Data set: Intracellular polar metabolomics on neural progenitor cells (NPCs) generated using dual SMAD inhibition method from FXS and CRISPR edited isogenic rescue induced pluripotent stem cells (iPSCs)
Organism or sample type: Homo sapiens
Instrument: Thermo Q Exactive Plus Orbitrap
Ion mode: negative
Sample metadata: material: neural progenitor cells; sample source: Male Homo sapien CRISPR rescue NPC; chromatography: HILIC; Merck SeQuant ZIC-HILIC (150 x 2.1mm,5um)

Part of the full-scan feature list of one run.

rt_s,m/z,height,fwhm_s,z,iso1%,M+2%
5,125.023,2.5e6,19,-,-,-
11,113.023,1.4e6,7,-,-,-
14,117.018,1.6e6,13,-,-,-
23,75.007,1.5e6,9,-,-,-
26,134.035,1.5e6,14,-,-,-
28,135.043,1.4e6,64,1,6,-
29,107.035,8.2e6,17,-,-,-
29,91.029,2.0e6,50,1,6,-
31,94.979,9.0e6,40,-,-,-
31,133.051,1.9e6,41,1,6,-
32,76.969,2.7e6,17,-,-,-
35,75.007,1.5e6,6,-,-,-
39,76.969,2.5e6,6,-,-,-
41,125.023,2.6e6,34,-,-,-
42,117.018,1.6e6,46,-,-,-
42,113.023,1.6e6,10,-,-,-
45,106.040,1.2e7,27,-,-,-
45,107.035,6.4e6,13,-,-,-
45,75.007,1.8e6,14,-,-,-
51,113.023,1.4e6,6,-,-,-
55,76.969,2.7e6,16,-,-,-
55,116.927,2.2e6,49,-,-,-
58,161.045,9.3e6,31,-,-,-
59,125.023,2.4e6,6,-,-,-
61,107.035,5.3e6,7,-,-,-
61,133.051,1.2e6,16,-,-,-
63,76.969,2.8e6,40,-,-,-
63,125.023,2.4e6,27,-,-,-
66,133.051,1.1e6,6,-,-,-
69,161.045,8.5e6,9,-,-,-
72,106.040,1.2e7,24,-,-,-
72,107.035,7.2e6,16,-,-,-
72,133.051,1.4e6,6,-,-,-
76,134.046,6.4e7,43,-,-,-
76,161.045,9.3e6,16,-,-,-
76,75.007,1.7e6,16,-,-,-
86,133.051,1.4e6,7,-,-,-
91,107.035,8.0e6,19,-,-,-
91,133.051,1.7e6,6,-,-,-
91,134.035,1.3e6,31,1,8,-
93,94.979,9.0e6,80,-,-,-
95,75.007,1.6e6,9,-,-,-
96,106.040,1.3e7,7,-,-,-
99,76.969,2.6e6,37,-,-,-
102,91.029,2.2e6,56,-,-,-
102,133.051,1.5e6,10,-,-,-
102,123.055,1.2e6,246,-,-,-
106,773.535,2.6e6,9,1,48,18
108,134.035,1.7e6,16,-,-,-
108,121.051,1.7e6,37,-,-,-
108,747.520,1.2e6,10,1,72,26
108,421.227,2.5e6,7,1,22,4
109,485.283,2.6e6,8,1,31,6
109,885.551,2.4e6,9,1,53,-
109,339.200,2.2e6,9,1,22,5
109,786.530,1.7e6,9,1,45,-
109,788.546,1.3e6,16,1,45,-
109,887.565,1.2e6,11,1,50,21
109,883.536,1.1e6,9,1,45,-
109,311.169,8.9e6,7,1,18,5
109,325.184,7.0e6,8,1,20,4
109,265.148,2.0e6,7,1,13,5
111,107.035,9.8e6,16,-,-,-
111,297.153,3.5e6,8,1,16,5
111,118.040,2.0e6,56,-,-,-
111,157.051,1.7e6,41,-,-,-
111,133.051,1.5e6,6,-,-,-
112,283.264,3.7e7,9,1,20,2
112,281.249,3.3e6,13,1,20,7
113,134.046,6.0e7,10,-,-,-
113,255.233,5.8e7,10,1,17,1
113,106.040,1.9e7,31,-,-,-
113,161.045,8.7e6,7,-,-,-
113,429.374,1.5e6,9,1,31,6
116,820.572,2.5e6,20,-,-,-
116,374.245,1.4e6,10,1,23,2
116,792.541,1.3e6,17,1,45,-
117,227.201,4.4e6,10,1,18,1
118,846.588,1.2e6,18,1,49,-
118,818.557,1.2e6,17,-,-,-
119,199.170,2.1e6,10,1,19,-
119,205.159,1.5e6,11,1,15,-
119,821.576,1.2e6,20,1,33,-
122,211.133,1.2e6,9,1,12,-
123,133.051,1.3e6,7,-,-,-
123,171.138,1.3e6,11,1,12,-
125,161.045,9.5e6,4,-,-,-
126,500.279,1.3e6,9,1,28,-
126,478.294,1.1e6,11,1,25,-
128,134.046,6.7e7,34,-,-,-
128,157.122,3.9e6,11,1,9,-
128,129.031,1.1e6,36,-,-,-
129,75.007,1.6e6,46,-,-,-
130,107.035,7.5e6,21,-,-,-
130,134.035,1.5e6,16,-,-,-
130,133.051,1.4e6,9,-,-,-
132,143.107,2.8e6,10,1,9,-
132,113.023,1.5e6,21,-,-,-
133,125.023,3.3e6,40,-,-,-
133,108.044,1.8e6,6,-,-,-
139,76.969,2.0e6,9,-,-,-
139,129.091,1.9e6,7,-,-,-
142,125.023,2.5e6,6,-,-,-
143,129.055,4.6e6,9,1,6,-
145,112.984,2.1e6,9,-,-,-
145,76.969,2.0e6,4,-,-,-
148,161.045,9.0e6,6,-,-,-
148,133.051,1.1e6,9,-,-,-
149,116.906,2.3e7,11,1,1,99
149,160.896,6.8e6,11,1,2,102
149,164.890,2.2e6,10,-,-,-
150,120.900,8.1e6,11,-,-,-
150,76.969,2.3e6,6,-,-,-
150,129.031,1.1e6,6,-,-,-
152,135.044,5.3e6,24,1,8,-
152,113.023,1.6e6,10,-,-,-
152,130.040,1.5e6,9,-,-,-
153,134.035,1.3e6,11,-,-,-
155,125.023,3.0e6,36,-,-,-
155,82.028,1.6e6,13,-,-,-
156,107.035,7.8e6,10,-,-,-
156,101.023,1.3e6,150,-,-,-
159,113.023,1.5e6,28,-,-,-
160,134.046,5.7e7,6,-,-,-
165,133.051,1.0e6,11,-,-,-
166,454.318,1.9e6,24,1,28,-
172,161.045,9.1e6,14,-,-,-
173,107.035,6.9e6,14,-,-,-
175,134.046,5.9e7,14,-,-,-
179,94.979,8.9e6,26,-,-,-
179,101.059,2.5e6,23,-,-,-
179,133.051,1.3e6,16,-,-,-
180,91.029,1.6e6,16,-,-,-
180,134.035,1.1e6,16,-,-,-
182,161.045,1.0e7,16,-,-,-
182,190.054,3.9e6,28,-,-,-
186,121.028,1.9e6,20,-,-,-
189,82.945,6.1e6,6,-,-,-
189,133.051,1.2e6,7,-,-,-
192,84.942,4.8e6,13,-,-,-
192,353.049,1.0e6,13,1,21,5
193,126.935,1.9e7,13,1,2,69
193,76.969,2.7e6,46,-,-,-
193,130.929,2.3e6,11,-,-,-
193,113.023,1.3e6,6,-,-,-
197,133.051,1.2e6,6,-,-,-
199,106.040,1.1e7,6,-,-,-
200,161.045,8.3e6,7,-,-,-
202,176.038,1.1e6,20,1,19,-
203,220.028,2.3e6,16,1,9,6
204,106.040,1.5e7,6,-,-,-
204,83.024,4.3e6,13,-,-,-
204,91.029,2.0e6,13,-,-,-
204,133.051,1.3e6,9,-,-,-
207,161.045,8.9e6,13,-,-,-
207,75.007,1.5e6,21,-,-,-
214,154.946,1.9e6,64,-,-,-
214,133.051,1.3e6,10,-,-,-
216,134.046,5.2e7,14,-,-,-
216,94.979,9.4e6,29,-,-,-
216,91.029,1.6e6,13,-,-,-
223,168.066,2.3e6,16,1,9,-
226,191.082,1.5e6,20,-,-,-
227,83.024,4.2e6,20,1,3,-
229,106.040,1.7e7,14,-,-,-
229,91.029,1.9e6,20,-,-,-
229,134.035,1.3e6,10,-,-,-
237,107.035,9.7e6,26,1,5,-
237,118.040,2.0e6,20,-,-,-
237,121.051,1.8e6,20,-,-,-
237,133.051,1.8e6,20,-,-,-
237,171.067,1.7e6,24,1,11,-
237,157.051,1.7e6,20,-,-,-
237,130.040,1.7e6,20,-,-,-
237,120.056,1.7e6,20,-,-,-
237,134.035,1.5e6,11,-,-,-
237,148.051,1.5e6,21,-,-,-
237,105.045,1.3e6,24,-,-,-
237,159.067,1.2e6,20,-,-,-
237,122.035,1.2e6,20,-,-,-
240,162.022,1.9e6,14,1,9,6
240,192.033,1.1e6,20,1,9,-
242,109.040,3.7e6,21,1,5,-
242,145.051,3.2e6,21,1,7,-
242,92.024,1.6e6,20,-,-,-
242,136.050,1.2e6,21,-,-,-
246,172.957,4.6e6,98,-,-,-
246,154.946,1.9e6,36,-,-,-
250,76.969,2.9e6,67,-,-,-
252,161.045,9.8e6,36,-,-,-
253,133.051,1.1e6,4,-,-,-
254,83.024,3.2e6,16,-,-,-
254,87.007,1.8e6,28,-,-,-
256,92.974,4.1e6,14,-,-,-
257,94.971,1.6e6,14,-,-,-
260,125.023,3.0e6,86,-,-,-
260,124.039,2.4e6,14,-,-,-
260,171.067,1.8e6,11,1,11,-
260,133.051,1.8e6,9,-,-,-
260,113.023,1.7e6,77,-,-,-
266,218.103,9.6e7,24,1,10,1
266,161.045,1.0e7,11,-,-,-
266,75.007,1.7e6,51,-,-,-
266,117.018,1.5e6,84,-,-,-
266,146.081,1.4e6,26,-,-,-
267,83.024,2.3e6,10,-,-,-
269,437.214,7.6e6,18,1,21,4
270,76.969,3.0e6,7,-,-,-
272,88.039,2.5e6,30,1,4,-
272,133.051,1.1e6,10,-,-,-
277,94.979,1.2e7,56,-,-,-
277,76.969,3.3e6,9,-,-,-
279,75.007,1.8e6,14,-,-,-
279,113.023,1.5e6,10,-,-,-
280,161.045,1.0e7,14,-,-,-
280,125.023,2.7e6,9,-,-,-
280,130.050,1.4e6,21,-,-,-
280,392.069,1.2e6,33,1,18,6
283,132.056,5.2e6,11,-,-,-
283,83.024,3.7e6,14,-,-,-
283,91.029,2.4e6,9,-,-,-
283,148.051,1.8e6,11,-,-,-
283,163.061,1.3e6,46,-,-,-
283,150.066,1.2e6,13,-,-,-
289,94.979,1.5e7,4,-,-,-
290,164.071,7.8e6,14,-,-,-
290,216.087,1.7e6,29,1,10,-
291,107.035,9.0e6,24,1,5,-
291,91.029,1.8e6,6,-,-,-
291,118.040,1.8e6,6,1,8,-
291,120.056,1.5e6,13,-,-,-
291,157.051,1.5e6,14,-,-,-
291,134.035,1.4e6,24,-,-,-
291,133.051,1.4e6,7,-,-,-
291,130.040,1.4e6,6,-,-,-
291,105.045,1.1e6,26,-,-,-
291,159.067,1.1e6,24,-,-,-
291,111.019,1.1e6,95,-,-,-
293,94.979,1.4e7,7,-,-,-
297,94.979,1.5e7,7,-,-,-
299,117.018,1.4e6,40,-,-,-
300,89.023,1.4e7,6,-,-,-
300,161.045,1.0e7,24,-,-,-
300,232.925,1.5e6,28,-,-,-
301,172.957,7.5e6,31,-,-,-
301,154.946,3.3e6,29,-,-,-
303,160.061,4.1e6,17,1,6,-
306,94.979,1.6e7,17,-,-,-
306,125.023,2.8e6,23,-,-,-
306,75.007,1.7e6,24,-,-,-
307,89.023,1.0e8,11,-,-,-
307,133.051,1.4e6,11,-,-,-
309,109.040,3.8e6,24,1,5,-
309,145.051,3.6e6,9,1,6,-
309,83.024,3.6e6,24,-,-,-
309,91.029,1.8e6,13,-,-,-
309,92.024,1.8e6,24,-,-,-
309,122.035,1.5e6,10,-,-,-
309,148.051,1.4e6,19,-,-,-
309,136.050,1.3e6,10,-,-,-
310,187.041,2.0e6,11,1,7,-
310,113.023,1.6e6,29,1,7,-
310,130.086,1.1e6,6,-,-,-
311,90.026,3.7e6,17,-,-,-
311,146.045,1.1e6,11,-,-,-
313,75.007,1.7e6,13,-,-,-
317,133.051,1.2e6,11,-,-,-
320,89.023,8.1e7,11,-,-,-
320,130.086,8.3e6,16,1,6,-
321,161.045,1.3e7,6,-,-,-
321,125.023,3.7e6,11,-,-,-
321,124.039,3.4e6,53,-,-,-
321,113.023,2.0e6,4,-,-,-
321,101.023,1.6e6,128,-,-,-
323,411.057,1.5e6,9,1,16,10
324,113.023,1.6e6,10,-,-,-
324,129.031,1.1e6,6,-,-,-
326,94.979,1.9e7,7,-,-,-
326,83.024,2.4e6,7,-,-,-
326,75.007,1.9e6,65,-,-,-
327,106.040,1.1e7,6,-,-,-
327,76.969,4.8e6,50,-,-,-
327,196.072,2.5e6,11,1,8,-
327,91.029,1.4e6,11,-,-,-
327,217.083,1.2e6,11,1,10,-
330,455.182,1.8e6,14,1,18,-
331,106.040,9.9e6,6,-,-,-
331,109.039,2.3e6,6,-,-,-
331,122.975,1.7e6,8,-,-,-
331,434.172,1.6e6,14,1,17,5
331,129.038,1.3e6,8,-,-,-
331,118.040,1.1e6,10,-,-,-
333,161.045,1.2e7,13,-,-,-
333,237.107,1.0e6,14,-,-,-
334,79.955,1.8e6,14,-,-,-
334,113.023,1.6e6,6,-,-,-
334,237.091,3.8e8,17,-,-,-
334,475.190,3.5e7,14,1,19,8
334,259.073,1.2e6,24,-,-,-
337,238.094,3.1e7,17,1,8,5
337,128.034,2.7e7,20,-,-,-
337,135.049,2.6e6,8,-,-,-
337,237.075,1.1e6,15,-,-,-
337,239.087,1.6e7,17,1,9,-
337,237.079,3.1e6,17,-,-,-
337,237.081,2.6e6,14,-,-,-
340,94.979,2.0e7,11,-,-,-
340,129.038,1.7e6,16,-,-,-
341,113.023,1.6e6,6,1,8,-
344,161.045,1.2e7,6,-,-,-
344,79.955,1.2e6,7,-,-,-
347,94.979,2.1e7,8,-,-,-
347,106.040,9.7e6,23,1,6,-
347,124.039,3.0e6,23,1,7,-
347,91.029,1.2e6,9,-,-,-
347,129.018,1.1e6,16,-,-,-
347,429.119,5.2e6,10,1,16,4
348,497.173,1.5e6,35,-,-,-
351,411.057,2.9e6,11,1,15,10
352,94.979,2.0e7,4,-,-,-
352,107.035,6.2e6,27,1,5,-
352,145.051,2.2e6,31,1,8,-
352,118.040,1.2e6,23,-,-,-
352,121.051,1.1e6,30,-,-,-
352,157.051,1.1e6,28,-,-,-
352,133.051,1.0e6,23,-,-,-
353,489.035,1.1e6,11,1,24,14
354,74.023,1.2e6,9,-,-,-
355,161.045,1.2e7,77,-,-,-
355,131.034,2.8e6,48,-,-,-
356,338.073,1.4e6,13,-,-,-
357,83.024,1.9e6,31,-,-,-
358,146.045,2.3e7,17,1,6,-
358,109.040,2.5e6,24,-,-,-
358,116.034,2.2e6,16,1,6,-
358,91.029,1.2e6,10,-,-,-
358,98.023,1.2e6,24,-,-,-
360,134.046,4.4e7,83,-,-,-
361,154.946,2.4e6,11,-,-,-
361,189.040,1.3e6,14,-,-,-
364,129.018,2.1e6,17,-,-,-
365,95.979,1.1e6,30,-,-,-
365,91.029,1.1e6,7,-,-,-
372,122.975,2.2e6,93,-,-,-
374,94.979,2.1e7,6,-,-,-
374,76.969,6.0e6,33,-,-,-
374,154.946,3.9e6,13,-,-,-
374,125.023,3.3e6,10,-,-,-
374,117.018,1.4e6,47,-,-,-
375,95.979,1.1e6,9,-,-,-
378,85.028,1.3e6,34,-,-,-
381,94.979,2.1e7,6,-,-,-
381,129.018,6.7e6,20,1,5,-
381,191.019,5.0e6,19,1,7,-
382,132.056,1.8e6,10,1,8,-
384,125.023,3.2e6,7,-,-,-
388,94.979,2.0e7,6,-,-,-
388,116.071,7.1e6,14,1,6,-
390,76.969,6.0e6,4,-,-,-
391,107.035,5.6e6,21,-,-,-
391,125.023,3.3e6,30,-,-,-
391,132.056,2.6e6,14,-,-,-
391,83.024,1.7e6,9,-,-,-
392,94.979,2.5e7,9,-,-,-
392,113.023,1.7e6,20,-,-,-
394,101.023,1.9e6,63,-,-,-
394,95.979,1.3e6,16,-,-,-
395,76.969,6.4e6,10,-,-,-
397,154.946,4.5e6,17,-,-,-
400,83.024,1.6e6,4,-,-,-
400,91.029,1.1e6,4,-,-,-
401,94.979,2.3e7,7,-,-,-
401,131.034,2.8e6,60,-,-,-
402,114.055,1.4e7,14,1,6,-
405,192.087,1.1e6,34,-,-,-
407,180.066,6.0e6,13,-,-,-
407,101.023,1.6e6,6,-,-,-
407,75.007,1.2e6,4,-,-,-
412,170.996,1.3e6,20,-,-,-
412,173.957,1.1e6,70,-,-,-
415,94.979,2.4e7,6,-,-,-
415,106.040,7.9e6,11,-,-,-
415,76.969,6.5e6,16,-,-,-
415,107.035,5.4e6,16,-,-,-
415,89.023,4.3e6,19,-,-,-
415,75.007,1.4e6,10,-,-,-
415,85.028,1.2e6,13,-,-,-
415,118.040,1.1e6,16,-,-,-
415,133.051,1.1e6,14,-,-,-
415,91.029,1.0e6,6,-,-,-
417,172.957,1.1e7,71,-,-,-
417,106.980,1.1e6,85,-,-,-
418,117.018,1.5e6,33,-,-,-
419,125.023,3.0e6,4,-,-,-
421,76.969,6.3e6,7,-,-,-
421,101.023,1.8e6,6,-,-,-
421,95.979,1.3e6,28,-,-,-
422,135.029,1.9e7,7,-,-,-
425,129.018,2.3e6,7,-,-,-
427,106.040,7.5e6,6,1,5,-
